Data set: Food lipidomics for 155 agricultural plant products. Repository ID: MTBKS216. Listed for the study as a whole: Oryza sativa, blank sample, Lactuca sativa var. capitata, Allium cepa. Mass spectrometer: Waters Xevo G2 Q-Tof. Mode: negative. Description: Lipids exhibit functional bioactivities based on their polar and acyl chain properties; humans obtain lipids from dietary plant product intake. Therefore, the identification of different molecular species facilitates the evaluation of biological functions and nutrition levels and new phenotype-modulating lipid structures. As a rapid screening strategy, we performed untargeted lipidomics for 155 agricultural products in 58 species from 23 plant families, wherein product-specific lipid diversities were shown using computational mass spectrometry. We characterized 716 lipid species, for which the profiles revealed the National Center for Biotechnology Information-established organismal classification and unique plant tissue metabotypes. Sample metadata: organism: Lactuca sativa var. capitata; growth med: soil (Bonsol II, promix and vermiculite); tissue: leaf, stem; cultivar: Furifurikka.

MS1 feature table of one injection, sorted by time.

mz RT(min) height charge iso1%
857.6101 5.42 3.9e2 - -
841.5790 5.42 1.8e2 - -
726.6106 5.42 6.5e2 - -
728.6004 5.42 4.8e2 - -
706.6056 5.42 2.1e2 - -
708.6167 5.44 6.3e2 - -
636.5892 5.44 5.8e2 - -
751.6255 5.44 4.4e2 - -
952.5302 5.44 4.0e2 - -
694.4510 5.44 3.0e2 - -
974.7249 5.45 7.1e2 - -
738.6250 5.45 4.3e2 - -
669.4521 5.45 4.3e2 - -
487.4730 5.45 3.6e2 - -
826.5646 5.45 3.5e2 - -
721.6324 5.45 2.7e2 - -
1077.7200 5.45 2.4e2 - -
803.5849 5.45 5.8e2 - -
725.6054 5.45 5.0e2 - -
106.0405 5.45 3.6e2 - -
884.6396 5.45 3.1e2 - -
322.7160 5.45 1.9e2 - -
893.6553 5.45 6.4e2 - -
709.6034 5.45 3.8e2 - -
927.5117 5.45 3.3e2 - -
698.5900 5.45 3.2e2 - -
829.6058 5.45 2.3e2 - -
320.7138 5.46 2.3e2 - -
174.9584 5.46 2.2e2 - -
720.6381 5.46 1.9e2 - -
858.6164 5.46 2.4e2 - -
797.5934 5.46 2.3e2 - -
672.4651 5.47 6.9e2 - -
670.4546 5.47 3.3e2 - -
142.8828 5.47 1.6e2 - -
928.4840 5.47 4.4e2 - -
320.7194 5.47 3.3e2 - -
669.4592 5.47 2.9e2 - -
667.6050 5.48 4.7e2 - -
955.5138 5.48 3.7e2 - -
896.5479 5.48 2.8e2 - -
783.5952 5.48 4.6e2 - -
1050.7252 5.48 2.9e2 - -
622.4744 5.49 6.1e2 - -
843.5991 5.49 5.9e2 - -
954.6533 5.49 5.5e2 1 75
920.6838 5.49 4.0e2 - -
1061.6983 5.49 3.8e2 - -
857.6978 5.49 3.7e2 - -
1072.7222 5.49 5.5e2 - -
489.4437 5.49 2.4e2 - -
182.8353 5.49 1.5e2 - -
1071.7238 5.50 5.0e2 - -
784.5956 5.50 3.6e2 - -
489.4346 5.51 5.2e2 - -
995.5697 5.51 4.9e2 - -
1063.6952 5.51 2.0e2 - -
896.5843 5.52 5.6e2 - -
895.6707 5.52 2.7e2 - -
195.8103 5.52 2.6e2 - -
1453.0179 5.52 2.0e2 - -
992.5316 5.53 6.6e2 - -
981.5413 5.53 5.3e2 - -
1003.5476 5.53 4.8e2 - -
1004.5657 5.53 4.2e2 - -
979.5393 5.53 4.2e2 - -
987.5498 5.54 6.9e2 - -
199.8052 5.54 4.0e2 - -
1081.4146 5.54 2.9e2 - -
1001.5809 5.54 2.8e2 - -
962.5479 5.54 2.5e2 - -
1059.7188 5.55 3.7e2 - -
1007.5517 5.55 3.4e2 - -
1000.5640 5.55 2.7e2 - -
1023.5534 5.55 1.8e2 - -
322.7125 5.55 1.8e2 - -
953.5500 5.56 4.8e2 - -
1005.5206 5.57 5.8e2 - -
109.0378 5.57 4.0e2 - -
961.5467 5.57 3.8e2 - -
963.5458 5.57 2.7e2 - -
825.6182 5.58 5.5e2 - -
532.4462 5.58 4.0e2 - -
1005.7223 5.58 3.8e2 - -
1009.5462 5.58 3.5e2 - -
697.4702 5.58 2.9e2 - -
932.5333 5.58 2.6e2 - -
1008.5393 5.58 2.4e2 - -
911.6787 5.59 2.8e2 - -
894.6562 5.59 2.8e2 - -
673.4679 5.59 2.1e2 - -
830.5974 5.59 2.1e2 - -
842.5991 5.60 6.7e2 - -
862.6634 5.60 5.9e2 - -
889.6646 5.60 3.8e2 1 66
827.6683 5.60 2.2e2 - -
715.6341 5.60 2.1e2 - -
676.5845 5.60 1.6e2 - -
669.4484 5.60 4.9e2 - -
197.8052 5.60 4.8e2 - -
888.6786 5.60 3.5e2 - -
731.6132 5.60 3.3e2 - -
950.7252 5.60 2.6e2 - -
123.0519 5.60 2.2e2 - -
639.6222 5.60 1.6e2 - -
704.5960 5.62 5.7e2 - -
637.5858 5.62 4.5e2 - -
1047.7284 5.62 1.7e2 - -
160.8378 5.62 1.6e2 - -
755.6162 5.63 2.5e2 - -
714.6257 5.64 4.8e2 - -
714.5018 5.64 3.0e2 - -
899.6537 5.64 2.3e2 - -
1012.5638 5.65 3.1e2 - -
742.6216 5.65 2.9e2 - -
879.6641 5.68 6.8e2 1 56
752.6410 5.68 6.7e2 - -
769.6298 5.68 6.6e2 - -
756.6362 5.68 6.2e2 - -
874.6232 5.68 3.4e2 - -
821.6460 5.68 2.8e2 - -
976.7359 5.70 6.1e2 - -
859.4747 5.70 2.2e2 - -
713.6106 5.70 2.0e2 - -
856.5987 5.70 1.9e2 - -
977.7562 5.73 3.1e2 - -
1079.7254 5.73 2.6e2 - -
670.4562 5.73 1.6e2 - -
694.4544 5.75 3.4e2 - -
144.8797 5.75 3.4e2 - -
1079.7472 5.75 2.1e2 - -
1051.7570 5.75 6.2e2 1 44
485.2845 5.75 3.3e2 - -
984.6912 5.75 3.0e2 - -
106.0424 5.75 2.5e2 - -
960.7286 5.75 2.3e2 - -
573.4893 5.76 6.0e2 - -
888.6621 5.76 3.0e2 - -
919.7116 5.76 2.3e2 - -
1064.7023 5.77 5.3e2 - -
1141.7215 5.77 3.9e2 - -
954.7377 5.77 3.6e2 - -
935.7308 5.77 2.7e2 - -
670.4691 5.77 2.2e2 - -
696.4650 5.78 5.0e2 - -
802.5466 5.78 2.4e2 - -
885.6470 5.78 4.7e2 - -
1091.7469 5.78 3.9e2 - -
1076.7547 5.78 2.8e2 - -
1028.7317 5.78 1.8e2 - -
862.6058 5.78 1.7e2 - -
1126.7131 5.79 6.4e2 1 40
1066.7072 5.79 4.2e2 - -
1116.7569 5.79 1.7e2 - -
106.0366 5.79 1.6e2 - -
136.0505 5.79 1.6e2 - -
887.6522 5.79 6.8e2 - -
1090.7185 5.79 5.4e2 - -
861.6254 5.79 4.4e2 - -
1141.7418 5.79 2.4e2 - -
320.7194 5.79 2.1e2 - -
813.6316 5.80 6.0e2 - -
134.0380 5.80 2.0e2 - -
1113.7730 5.80 2.0e2 - -
985.7136 5.80 1.8e2 - -
322.7168 5.80 1.7e2 - -
910.6849 5.80 2.6e2 - -
842.5887 5.80 5.0e2 - -
802.5643 5.80 2.8e2 - -
838.6454 5.80 2.5e2 - -
799.6044 5.80 2.4e2 - -
1009.7577 5.80 2.4e2 - -
935.6805 5.80 2.0e2 - -
897.6763 5.81 3.8e2 - -
951.5152 5.81 3.6e2 - -
884.6751 5.81 2.9e2 - -
124.0498 5.81 1.9e2 - -
1096.7314 5.81 2.4e2 - -
736.5513 5.81 2.2e2 - -
868.6074 5.81 2.0e2 - -
968.6559 5.82 4.3e2 - -
197.8061 5.82 1.6e2 - -
1070.7359 5.82 2.1e2 - -
485.2853 5.82 1.7e2 - -
142.8833 5.83 3.2e2 - -
939.6613 5.83 1.8e2 - -
148.0505 5.83 1.6e2 - -
824.6048 5.83 5.6e2 - -
696.4737 5.83 4.2e2 - -
898.6394 5.83 3.6e2 - -
909.6639 5.83 3.3e2 - -
144.8799 5.83 3.0e2 - -
123.0572 5.83 2.2e2 - -
1142.7105 5.83 1.8e2 - -
912.6716 5.84 5.0e2 - -
424.4293 5.84 4.0e2 - -
547.4793 5.84 2.9e2 - -
913.6595 5.84 2.0e2 - -
1132.7220 5.84 1.9e2 - -
495.4780 5.84 1.6e2 - -
801.6214 5.84 1.6e2 - -
940.7104 5.84 4.0e2 - -
939.5363 5.84 3.4e2 - -
144.8761 5.84 2.9e2 - -
1001.7285 5.84 2.1e2 - -
194.0837 5.84 2.1e2 - -
548.4745 5.84 1.6e2 - -
941.6979 5.85 4.0e2 - -
813.6134 5.85 3.8e2 1 59
849.6458 5.85 2.6e2 - -
767.6655 5.85 5.7e2 - -
688.5978 5.85 4.4e2 - -
847.6333 5.85 3.7e2 - -
828.5910 5.85 2.9e2 - -
864.4873 5.85 1.9e2 - -
860.4843 5.85 1.7e2 - -
769.4351 5.85 1.7e2 - -
485.2932 5.85 1.8e2 - -
766.6767 5.86 6.4e2 - -
735.5420 5.86 6.3e2 - -
771.6565 5.86 3.6e2 - -
940.5405 5.86 2.6e2 - -
781.6179 5.87 6.6e2 - -
699.6356 5.87 3.6e2 - -
770.6557 5.87 2.2e2 - -
849.6118 5.87 2.0e2 - -
696.4710 5.88 4.3e2 - -
672.4649 5.88 4.2e2 - -
684.6360 5.88 3.8e2 - -
861.6182 5.88 1.6e2 - -
736.5584 5.89 3.3e2 - -
888.6680 5.90 2.4e2 - -
814.5765 5.90 2.4e2 - -
669.4544 5.91 4.9e2 - -
736.6520 5.91 3.6e2 - -
752.6441 5.91 3.4e2 - -
802.5671 5.91 2.8e2 - -
748.6495 5.91 6.9e2 - -
914.6776 5.91 3.0e2 - -
763.5964 5.93 5.4e2 - -
872.6701 5.93 5.0e2 - -
547.4660 5.93 3.1e2 - -
913.6775 5.93 2.9e2 - -
897.6794 5.94 5.1e2 - -
942.6962 5.94 2.2e2 - -
1095.7264 5.94 1.9e2 - -
939.5263 5.95 6.0e2 - -
703.6157 5.95 4.1e2 - -
844.6092 5.95 3.2e2 - -
1510.1490 5.95 2.1e2 - -
842.5959 5.97 3.9e2 - -
733.6294 5.97 2.1e2 - -
182.8369 5.97 1.8e2 - -
1222.8287 5.97 1.6e2 - -
870.6217 5.98 4.9e2 - -
927.6764 5.98 1.7e2 - -
910.6908 6.00 5.1e2 - -
685.4773 6.00 3.7e2 - -
951.5320 6.00 1.9e2 - -
894.6209 6.02 3.6e2 - -
983.7308 6.03 6.6e2 1 56
910.6770 6.03 6.4e2 - -
651.5008 6.03 3.6e2 - -
859.6740 6.04 5.6e2 - -
924.5974 6.04 3.4e2 - -
861.6546 6.04 3.3e2 - -
697.4804 6.05 6.5e2 - -
847.6342 6.05 6.5e2 - -
984.7206 6.05 3.0e2 - -
849.6262 6.05 1.7e2 - -
900.7177 6.05 4.2e2 - -
911.6894 6.05 2.6e2 - -
136.0539 6.05 1.8e2 - -
1054.7501 6.07 2.7e2 - -
505.4588 6.07 2.3e2 - -
1075.7446 6.07 1.8e2 - -
666.6458 6.09 4.9e2 - -
694.4556 6.09 3.8e2 - -
703.6219 6.10 6.9e2 - -
693.4592 6.10 4.7e2 - -
938.5475 6.11 4.5e2 - -
1081.7690 6.11 3.3e2 1 67
915.6737 6.12 4.2e2 - -
883.6636 6.12 4.0e2 - -
515.5097 6.12 2.0e2 - -
742.6499 6.13 2.6e2 1 49
874.6463 6.13 2.0e2 - -
897.6771 6.13 2.0e2 - -
704.6127 6.14 4.7e2 - -
873.6839 6.14 3.1e2 - -
142.8817 6.14 2.4e2 - -
868.6166 6.14 2.1e2 - -
123.0556 6.14 2.0e2 - -
883.6538 6.14 4.4e2 - -
886.7146 6.14 3.2e2 - -
889.6847 6.14 2.6e2 - -
590.5196 6.15 6.1e2 - -
850.6456 6.15 6.0e2 - -
851.6386 6.15 5.3e2 1 47
748.6369 6.15 2.9e2 - -
669.4408 6.16 2.8e2 - -
782.6466 6.16 1.6e2 - -
1005.7534 6.17 6.5e2 - -
320.7163 6.17 1.9e2 - -
423.4182 6.18 4.4e2 - -
1224.8546 6.18 3.2e2 - -
698.4886 6.18 2.0e2 - -
761.5890 6.19 6.0e2 1 54
792.6843 6.19 4.4e2 - -
1129.7362 6.19 4.1e2 - -
174.9599 6.19 2.8e2 - -
797.6769 6.19 1.7e2 - -
122.0366 6.20 2.4e2 - -
888.6621 6.20 2.3e2 - -
765.6282 6.21 4.9e2 - -
993.7439 6.21 2.0e2 - -
911.6703 6.22 4.6e2 - -
842.5952 6.22 4.3e2 - -
514.5055 6.22 2.7e2 - -
850.6352 6.23 5.3e2 - -
1127.7222 6.23 4.6e2 1 85
792.6754 6.23 3.0e2 - -
1223.8560 6.23 2.4e2 - -
952.5136 6.23 2.4e2 - -
825.6506 6.23 2.3e2 - -
871.5742 6.23 6.1e2 - -
945.7531 6.23 3.5e2 - -
1097.7622 6.23 3.1e2 1 60
934.7101 6.24 3.8e2 - -
694.4663 6.24 2.8e2 - -
121.0299 6.24 2.0e2 - -
899.5370 6.24 1.6e2 - -
1101.7670 6.24 6.5e2 1 60
870.5537 6.24 4.6e2 - -
991.7422 6.24 3.7e2 - -
601.5183 6.24 3.3e2 - -
793.6686 6.24 1.7e2 - -
1087.7109 6.24 1.6e2 - -
901.6463 6.25 5.7e2 - -
697.4844 6.25 2.2e2 - -
937.6800 6.25 1.7e2 - -
1005.7615 6.25 1.6e2 - -
878.6575 6.25 3.4e2 - -
1008.6282 6.25 2.1e2 - -
765.6018 6.25 2.0e2 - -
672.4744 6.25 5.2e2 - -
872.6655 6.25 5.1e2 - -
904.6567 6.25 3.8e2 - -
1091.7433 6.25 2.7e2 - -
869.5419 6.26 6.9e2 - -
1127.7338 6.26 4.4e2 - -
588.5177 6.26 3.8e2 - -
898.6559 6.26 3.1e2 - -
1056.7877 6.26 2.6e2 - -
802.5465 6.26 2.2e2 - -
505.4652 6.26 5.6e2 - -
669.4598 6.27 2.9e2 - -
769.4248 6.27 2.8e2 - -
1032.7875 6.27 2.6e2 - -
1093.7490 6.27 4.1e2 - -
1092.7493 6.27 3.5e2 - -
1119.7759 6.27 2.6e2 - -
691.4226 6.27 2.0e2 - -
961.7370 6.27 1.7e2 - -
694.4533 6.27 5.1e2 - -
903.6832 6.27 4.2e2 - -
791.4274 6.27 1.8e2 - -
793.4404 6.27 1.6e2 - -
322.7161 6.28 3.2e2 - -
900.6735 6.28 1.5e2 - -
825.5579 6.28 3.1e2 - -
320.7097 6.28 2.1e2 - -
1091.7264 6.29 2.1e2 - -
861.6708 6.29 5.8e2 - -
1056.7810 6.29 5.7e2 - -
197.8092 6.29 2.8e2 - -
187.9449 6.29 1.7e2 - -
938.5400 6.30 5.5e2 - -
842.5955 6.30 4.4e2 1 60
691.4374 6.30 2.9e2 - -
937.6477 6.30 2.6e2 - -
130.0428 6.30 1.9e2 - -
911.6995 6.30 3.8e2 - -
696.4812 6.30 3.4e2 - -
1047.7473 6.30 3.0e2 - -
931.6854 6.30 2.8e2 - -
899.6960 6.30 2.4e2 - -
769.4373 6.30 2.0e2 - -
136.0512 6.30 1.6e2 - -
1101.7583 6.31 3.6e2 - -
1049.7312 6.31 3.0e2 - -
901.6800 6.31 1.6e2 - -
453.4583 6.31 2.2e2 - -
669.4515 6.32 5.1e2 - -
505.4567 6.32 2.5e2 - -
872.6419 6.32 3.9e2 - -
748.6624 6.32 2.8e2 - -
952.5055 6.32 1.9e2 - -
1018.7508 6.32 1.7e2 - -
902.6725 6.32 6.6e2 - -
